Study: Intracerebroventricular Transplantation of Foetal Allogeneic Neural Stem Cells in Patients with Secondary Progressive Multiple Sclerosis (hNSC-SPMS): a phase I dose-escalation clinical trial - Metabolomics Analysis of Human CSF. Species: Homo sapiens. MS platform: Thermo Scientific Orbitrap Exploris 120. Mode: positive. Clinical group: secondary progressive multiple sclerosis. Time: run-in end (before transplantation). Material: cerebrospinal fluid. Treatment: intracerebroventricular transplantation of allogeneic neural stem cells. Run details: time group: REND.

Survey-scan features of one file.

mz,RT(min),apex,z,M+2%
663.1402,3.28,1.4e5,1,36
704.2119,3.28,9.0e4,1,-
702.2141,3.29,2.2e5,-,-
83.0604,3.29,1.7e5,-,-
121.9663,3.29,2.5e5,-,-
775.1566,3.29,1.1e5,1,-
114.0735,3.29,7.6e4,-,-
668.1773,3.29,5.2e4,-,-
127.0867,3.29,4.7e4,-,-
422.8822,3.29,4.2e4,-,-
845.1132,3.29,1.2e5,1,36
676.8646,3.29,6.5e4,-,-
841.1576,3.29,4.0e4,-,-
357.0669,3.31,7.5e5,-,-
769.1254,3.31,7.3e5,1,-
308.0258,3.31,6.9e5,-,-
322.0778,3.31,1.9e5,-,-
356.0689,3.31,7.5e5,-,-
429.0888,3.31,4.8e5,-,-
299.0618,3.31,4.4e5,-,-
207.0324,3.31,3.7e5,-,-
167.0555,3.31,3.3e5,-,-
619.1163,3.31,2.8e5,-,-
249.0586,3.31,2.3e5,-,-
225.0429,3.31,2.1e5,-,-
73.0465,3.31,1.9e5,-,-
158.4125,3.31,1.9e5,-,-
190.0713,3.31,1.8e5,-,-
250.0558,3.31,1.7e5,-,-
618.1280,3.32,7.2e5,-,-
617.1194,3.32,7.2e5,-,-
619.1285,3.32,4.8e5,-,-
264.0903,3.32,4.3e5,-,-
620.1256,3.32,3.6e5,-,-
770.8519,3.32,3.0e5,-,-
373.0807,3.32,2.9e5,-,-
281.0517,3.32,2.8e5,-,-
242.0738,3.32,2.0e5,-,-
838.8387,3.32,2.0e5,-,-
298.0817,3.32,1.8e5,-,-
653.1915,3.32,1.6e5,-,-
149.0449,3.32,3.3e5,-,-
691.1098,3.32,3.0e5,-,-
665.0878,3.32,2.5e5,-,-
603.1048,3.32,2.2e5,-,-
597.1360,3.32,1.9e5,-,-
299.0794,3.32,1.8e5,-,-
375.0951,3.32,1.7e5,-,-
745.1656,3.32,1.3e5,-,-
270.9778,3.33,1.7e5,-,-
654.2106,3.33,2.9e5,-,-
521.1366,3.33,2.3e5,-,-
391.1088,3.33,2.0e5,-,-
226.0602,3.33,1.9e5,-,-
660.2237,3.33,2.5e5,-,-
771.1236,3.33,2.5e5,-,-
174.1277,3.33,1.6e5,-,-
82.0526,3.33,1.5e5,-,-
644.2094,3.33,1.3e5,-,-
618.1211,3.34,2.7e5,-,-
145.9854,3.34,2.5e5,-,-
80.0369,3.34,2.7e5,-,-
110.0202,3.34,2.6e5,-,-
126.1027,3.34,1.2e5,-,-
80.0495,3.35,5.9e5,-,-
114.0735,3.35,4.8e5,-,-
69.0447,3.35,1.8e5,-,-
627.1191,3.35,1.7e5,-,-
447.0998,3.35,1.6e5,-,-
123.9644,3.35,1.4e5,-,-
135.0029,3.35,1.1e5,-,-
653.1244,3.35,9.3e4,1,-
855.2077,3.35,8.4e4,-,-
213.1417,3.35,7.3e4,-,-
171.1492,3.35,6.5e4,-,-
786.6013,3.35,6.2e4,-,-
554.1763,3.35,6.2e5,1,33
519.1389,3.35,5.7e5,1,-
463.1309,3.35,5.4e5,-,-
775.1568,3.35,4.6e5,1,34
667.1767,3.35,4.6e5,1,54
595.1378,3.35,4.2e5,1,-
912.1975,3.35,2.8e5,1,75
487.1090,3.35,1.9e5,-,-
537.1497,3.35,1.6e5,-,-
729.1524,3.35,1.3e5,1,-
743.1746,3.35,1.1e5,-,-
411.0938,3.35,9.4e4,-,-
706.2103,3.35,7.4e4,-,-
116.1435,3.35,5.5e4,-,-
563.0747,3.35,5.2e4,-,-
427.2206,3.35,4.2e4,-,-
688.1616,3.35,3.9e4,-,-
121.9663,3.36,2.0e5,-,-
917.1529,3.36,1.7e5,1,103
693.1174,3.36,1.4e5,1,-
719.2057,3.36,1.1e5,1,-
217.1046,3.36,5.7e4,-,-
105.9538,3.36,5.7e4,-,-
745.1731,3.36,5.3e4,-,-
643.2113,3.36,4.6e4,-,-
635.8798,3.36,4.5e4,-,-
141.1023,3.36,4.4e4,-,-
745.1542,3.36,9.9e4,-,-
746.1548,3.36,7.7e4,-,-
100.1123,3.36,6.6e4,-,-
871.3982,3.36,5.5e4,-,-
853.1336,3.36,5.3e4,-,-
140.0683,3.38,1.8e5,-,-
248.1476,3.38,1.1e5,-,-
386.2751,3.38,9.5e4,2,-
113.0711,3.38,5.9e5,-,-
83.0605,3.38,5.0e5,-,-
124.0870,3.38,4.7e5,1,-
739.6067,3.38,2.2e5,1,-
148.0870,3.38,4.3e4,-,-
341.3051,3.38,4.7e5,1,-
449.2852,3.38,6.7e4,-,-
267.2683,3.38,3.9e4,-,-
826.5005,3.39,4.9e4,1,-
565.4298,3.39,4.3e4,2,-
755.0632,3.39,3.8e4,1,62
861.1608,3.39,7.3e4,1,-
797.3795,3.40,1.5e5,1,34
845.1131,3.40,3.4e5,1,65
486.1126,3.40,2.6e5,-,-
619.0987,3.41,5.1e5,1,36
691.1381,3.41,2.7e5,1,48
614.1433,3.41,2.5e5,1,31
687.1832,3.41,2.2e5,1,28
806.2443,3.41,1.8e5,1,52
805.1495,3.41,1.4e5,1,63
840.1576,3.41,1.4e5,1,66
103.9554,3.41,1.0e5,-,-
655.1331,3.41,8.7e4,-,-
480.1573,3.41,6.8e4,-,-
775.1568,3.41,4.9e4,-,-
642.2111,3.41,4.5e4,-,-
113.0711,3.41,6.6e5,-,-
124.0871,3.41,6.3e5,-,-
83.0605,3.41,5.8e5,-,-
87.0918,3.41,3.0e5,-,-
562.1285,3.41,1.8e5,-,-
101.0712,3.41,1.4e5,-,-
799.1415,3.41,1.0e5,1,60
701.1380,3.41,8.4e4,1,33
84.0809,3.41,5.2e4,-,-
119.0857,3.41,3.9e4,-,-
686.1828,3.42,3.7e5,-,-
103.9555,3.42,1.2e5,-,-
488.1094,3.42,5.8e4,-,-
723.1646,3.42,5.2e4,1,46
422.8821,3.42,4.4e4,-,-
110.5218,3.42,4.1e4,-,-
145.9855,3.42,2.7e5,-,-
121.9663,3.42,2.6e5,-,-
649.1246,3.42,2.4e5,1,34
474.9402,3.42,4.9e4,-,-
109.0225,3.42,4.0e4,-,-
352.8976,3.43,9.9e4,-,-
105.9537,3.43,6.6e4,-,-
83.0605,3.43,2.5e5,-,-
87.0918,3.43,2.0e5,-,-
702.2141,3.44,4.9e5,1,38
932.2048,3.44,7.8e4,1,46
931.2039,3.44,7.3e4,-,-
228.9557,3.44,6.4e4,-,-
723.1432,3.44,5.9e4,1,92
432.9182,3.44,4.6e4,-,-
810.5990,3.44,4.0e4,-,-
632.1720,3.44,8.3e4,-,-
554.1402,3.44,6.4e4,1,-
521.1186,3.44,5.6e4,1,-
926.2490,3.44,3.8e4,-,-
626.2160,3.45,2.6e5,1,-
176.1056,3.45,4.8e4,-,-
685.1876,3.45,5.2e4,-,-
557.1733,3.45,4.9e4,-,-
699.5030,3.45,4.2e4,-,-
677.4299,3.46,9.0e4,1,-
99.0555,3.46,6.6e5,-,-
163.0978,3.46,1.5e5,-,-
631.1716,3.46,1.5e5,-,-
179.0927,3.46,4.5e4,-,-
670.4683,3.47,7.4e5,1,10
691.3976,3.47,7.5e4,1,-
698.4999,3.47,6.6e4,-,-
855.1756,3.47,5.3e4,1,-
709.1485,3.47,4.4e4,1,53
653.1249,3.47,4.4e4,1,-
696.4840,3.47,4.0e4,1,-
693.1174,3.47,2.3e5,1,41
688.1619,3.47,7.9e4,1,41
878.2465,3.47,5.9e4,-,-
653.4410,3.47,5.7e4,1,-
879.2470,3.47,5.3e4,-,-
818.1944,3.47,2.8e5,1,41
745.1544,3.47,1.7e5,-,-
727.1436,3.47,1.1e5,1,47
859.1301,3.47,1.1e5,1,41
880.2638,3.47,1.1e5,1,78
880.1685,3.47,6.5e4,-,-
789.1182,3.47,4.5e4,-,-
835.1238,3.48,3.4e5,1,52
817.1939,3.48,3.2e5,-,-
856.2284,3.48,2.3e5,-,-
747.1522,3.48,1.1e5,-,-
881.1670,3.48,6.4e4,1,-
854.1759,3.48,6.0e4,-,-
113.0711,3.48,5.2e5,-,-
925.1740,3.48,6.5e4,1,63
124.0870,3.49,3.8e5,-,-
83.0605,3.49,3.1e5,-,-
87.0918,3.49,1.5e5,-,-
746.1548,3.49,1.1e5,-,-
101.0712,3.49,8.1e4,-,-
858.1075,3.49,4.3e4,-,-
855.2292,3.49,5.0e5,-,-
788.1632,3.49,1.3e5,1,-
748.1515,3.49,4.4e4,-,-
877.1605,3.50,1.2e5,1,94
799.1416,3.50,8.3e4,1,63
782.2091,3.50,7.9e4,-,-
805.1497,3.50,7.3e4,1,48
941.2314,3.50,6.4e4,1,-
850.2515,3.50,3.9e4,-,-
940.2312,3.50,5.8e4,-,-
124.0871,3.51,3.7e5,-,-
83.0605,3.51,3.1e5,-,-
777.2337,3.52,4.8e4,1,-
769.1147,3.52,4.6e4,1,49
176.1056,3.52,4.3e4,-,-
179.0927,3.52,4.2e4,-,-
649.1248,3.53,1.1e5,-,-
529.0847,3.54,3.6e5,1,30
83.0605,3.54,2.4e5,-,-
87.0918,3.54,1.8e5,-,-
126.1027,3.54,1.3e5,-,-
101.0712,3.54,1.0e5,-,-
855.2067,3.54,6.6e4,-,-
107.0606,3.54,5.3e4,-,-
709.1483,3.54,5.2e4,1,42
524.1293,3.54,1.2e5,1,26
724.1649,3.54,9.4e4,-,-
619.1352,3.54,5.8e4,1,34
507.1027,3.54,5.5e4,1,24
85.0762,3.56,4.7e5,-,-
83.0605,3.56,1.8e5,-,-
856.2061,3.56,5.0e4,-,-
124.0870,3.56,2.7e5,-,-
727.1439,3.56,4.5e4,-,-
781.1892,3.56,3.0e5,1,36
780.1913,3.56,3.0e5,-,-
745.2591,3.56,2.3e5,-,-
783.1104,3.56,4.0e4,-,-
807.1282,3.56,3.8e4,-,-
738.3049,3.57,1.6e5,1,40
284.2948,3.57,4.1e4,-,-
743.2604,3.58,5.7e5,1,-
767.1362,3.58,4.9e5,1,48
746.2591,3.58,1.2e5,-,-
363.9298,3.58,9.3e4,-,-
83.0605,3.58,1.6e5,-,-
676.8646,3.59,8.0e4,-,-
472.9021,3.59,2.4e5,-,-
726.1820,3.59,8.3e4,1,-
624.8478,3.59,5.4e4,-,-
747.2585,3.59,4.8e4,1,-
761.2022,3.59,4.4e4,1,-
310.3105,3.59,4.1e4,-,-
737.1592,3.60,1.9e5,1,49
720.2264,3.60,1.5e5,-,-
420.8851,3.60,1.2e5,-,-
667.1770,3.60,1.2e5,1,41
647.1662,3.60,1.1e5,1,31
703.4551,3.60,7.7e4,1,-
294.9390,3.60,6.6e5,-,-
145.9792,3.60,5.3e4,-,-
488.8726,3.61,1.0e5,-,-
906.8264,3.61,7.3e4,-,-
718.2089,3.61,3.4e5,1,37
227.9548,3.61,1.9e5,-,-
135.0029,3.61,1.2e5,-,-
760.2017,3.61,7.1e4,-,-
843.1340,3.61,5.6e4,1,54
789.1729,3.61,5.6e4,1,-
692.8351,3.61,5.3e4,-,-
567.8922,3.61,5.2e4,-,-
642.2108,3.61,3.9e4,1,-
785.1657,3.61,8.7e4,1,19
880.8266,3.61,4.1e4,-,-
121.9663,3.62,2.6e5,-,-
431.9173,3.62,1.1e5,-,-
218.9197,3.62,7.9e4,-,-
406.9526,3.62,4.2e4,-,-
945.1999,3.63,1.6e5,1,86
953.3039,3.63,5.3e4,-,-
703.8672,3.63,4.3e4,-,-
691.1748,3.64,8.7e4,1,-
242.9255,3.64,4.6e4,-,-
179.0927,3.64,5.8e4,-,-
777.1361,3.65,1.0e5,1,49
732.2248,3.65,7.3e4,1,42
105.9537,3.65,7.2e4,-,-
687.2193,3.65,5.8e4,1,-
85.0762,3.65,6.6e5,-,-
124.0871,3.65,5.8e5,-,-
99.0555,3.65,5.7e5,-,-
83.0605,3.65,4.8e5,-,-
669.1564,3.65,4.7e5,1,39
123.0792,3.65,2.7e5,-,-
128.1183,3.65,2.2e5,-,-
140.0819,3.65,1.5e5,-,-
126.1027,3.65,1.5e5,-,-
111.0919,3.65,1.2e5,-,-
163.0978,3.65,1.2e5,-,-
101.0712,3.65,1.2e5,-,-
122.0714,3.65,7.6e4,-,-
579.1059,3.65,5.4e4,1,-
769.1153,3.65,5.2e4,1,-
731.1305,3.65,5.0e4,1,37
176.1056,3.65,4.5e4,-,-
108.0684,3.65,4.4e4,-,-
151.0978,3.65,4.4e4,-,-
98.0715,3.65,4.4e4,-,-
155.1291,3.65,4.2e4,-,-
113.1075,3.65,3.8e4,-,-
954.3020,3.65,5.0e4,-,-
100.1123,3.65,4.9e4,-,-
693.1174,3.66,2.1e5,1,44
688.1618,3.66,1.4e5,1,53
693.1717,3.66,4.0e4,-,-
686.2191,3.67,9.0e4,-,-
952.3044,3.67,5.8e4,-,-
83.0605,3.67,4.2e5,-,-
87.0918,3.67,2.8e5,-,-
889.2327,3.67,1.5e5,-,-
229.1410,3.67,5.7e4,-,-
127.0867,3.67,4.5e4,-,-
762.1810,3.68,2.9e5,1,59
767.1367,3.68,1.9e5,1,47
610.1847,3.68,6.9e4,1,38
835.1242,3.68,6.2e4,1,64
538.1635,3.68,5.2e4,-,-
860.1297,3.68,4.9e4,-,-
861.1266,3.68,4.3e4,-,-
951.2088,3.68,4.9e4,1,-
248.1700,3.68,4.2e4,-,-
761.1045,3.68,4.0e4,1,-
789.1172,3.69,4.7e4,-,-
890.2339,3.69,1.3e5,-,-
808.2242,3.69,8.9e4,1,-
141.1023,3.69,6.7e4,-,-
305.1570,3.69,3.7e4,-,-
98.5122,3.70,2.0e5,-,-
82.0526,3.70,1.2e5,-,-
745.1537,3.70,1.1e5,1,49
329.1595,3.70,9.8e4,-,-
114.0734,3.70,7.7e4,-,-
110.5219,3.70,5.9e4,-,-
827.2432,3.70,4.9e4,-,-
116.1435,3.70,4.8e4,-,-
727.1446,3.70,7.9e4,1,-
125.0710,3.71,1.8e5,-,-
165.1135,3.71,1.4e5,-,-
891.2323,3.71,1.3e5,1,-
166.0974,3.71,8.8e4,-,-
171.1491,3.71,7.7e4,-,-
535.1705,3.71,2.9e5,-,-
571.1889,3.71,2.7e5,-,-
67.0416,3.71,1.0e5,-,-
430.0888,3.72,1.6e5,-,-
447.0995,3.72,8.1e4,-,-
391.1088,3.72,7.6e4,-,-
100.0759,3.72,6.5e4,-,-
503.1078,3.72,7.3e5,1,-
727.1615,3.72,3.3e5,1,-
331.2844,3.72,2.9e5,-,-
298.0818,3.72,1.7e5,-,-
357.0670,3.72,1.7e5,-,-
415.0368,3.72,1.2e5,-,-
373.1048,3.72,1.0e5,-,-
373.0807,3.72,8.7e4,-,-
224.0669,3.72,7.8e4,-,-
324.0747,3.72,5.7e4,-,-
726.1666,3.73,3.3e5,-,-
308.0257,3.73,2.3e5,-,-
522.1367,3.73,2.2e5,-,-
768.1608,3.73,2.1e5,-,-
920.1608,3.73,1.9e5,-,-
281.0514,3.73,1.8e5,-,-
808.1678,3.73,1.7e5,-,-
149.0449,3.73,1.2e5,-,-
190.0714,3.73,9.8e4,-,-
572.1882,3.73,8.3e4,-,-
767.1628,3.73,2.0e5,-,-
751.1424,3.74,1.3e5,-,-
753.1382,3.74,7.5e4,-,-
88.0758,3.74,6.1e4,-,-
299.0618,3.74,7.1e5,-,-
